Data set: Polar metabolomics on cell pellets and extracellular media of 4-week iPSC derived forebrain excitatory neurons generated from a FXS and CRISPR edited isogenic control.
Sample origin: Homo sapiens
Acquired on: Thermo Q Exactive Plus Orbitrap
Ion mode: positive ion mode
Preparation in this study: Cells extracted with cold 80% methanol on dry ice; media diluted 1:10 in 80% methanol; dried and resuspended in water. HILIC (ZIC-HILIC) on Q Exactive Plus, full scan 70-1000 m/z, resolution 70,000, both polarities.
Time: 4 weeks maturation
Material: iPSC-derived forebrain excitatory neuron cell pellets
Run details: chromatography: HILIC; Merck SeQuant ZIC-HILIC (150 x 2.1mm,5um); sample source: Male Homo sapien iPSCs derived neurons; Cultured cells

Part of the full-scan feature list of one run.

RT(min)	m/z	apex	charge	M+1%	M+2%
14.35	124.004	4.0e4	-	-	-
14.35	142.098	3.4e4	-	-	-
14.35	215.103	2.8e4	-	-	-
14.37	326.280	5.2e4	-	-	-
14.37	135.081	5.2e4	-	-	-
14.37	209.165	4.4e4	-	-	-
14.37	234.149	4.0e4	-	-	-
14.37	199.015	3.6e4	-	-	-
14.37	173.117	3.5e4	-	-	-
14.37	398.265	3.3e4	-	-	-
14.37	85.040	3.2e4	-	-	-
14.39	181.031	9.1e4	-	-	-
14.39	183.113	4.2e4	-	-	-
14.39	167.154	3.7e4	-	-	-
14.39	175.090	3.5e4	-	-	-
14.47	175.098	5.8e4	-	-	-
14.47	149.096	3.9e4	-	-	-
14.47	274.994	3.9e4	-	-	-
14.47	119.040	3.6e4	-	-	-
14.47	168.066	3.2e4	-	-	-
14.47	373.322	2.9e4	-	-	-
14.49	429.279	4.4e4	-	-	-
14.49	184.108	3.7e4	-	-	-
14.49	244.033	2.7e4	-	-	-
14.52	133.086	4.7e4	-	-	-
14.52	211.170	3.8e4	-	-	-
14.52	140.959	3.7e4	-	-	-
14.52	365.207	3.2e4	-	-	-
14.52	160.965	3.0e4	-	-	-
14.54	219.989	6.3e4	-	-	-
14.54	212.033	3.7e4	-	-	-
14.56	160.116	5.1e4	-	-	-
14.56	160.902	4.9e4	-	-	-
14.56	123.007	3.4e4	-	-	-
14.59	235.081	3.9e4	-	-	-
14.59	255.196	2.8e4	-	-	-
14.64	167.154	4.1e4	-	-	-
14.64	174.149	3.8e4	-	-	-
14.64	132.150	3.8e4	-	-	-
14.64	150.066	2.9e4	-	-	-
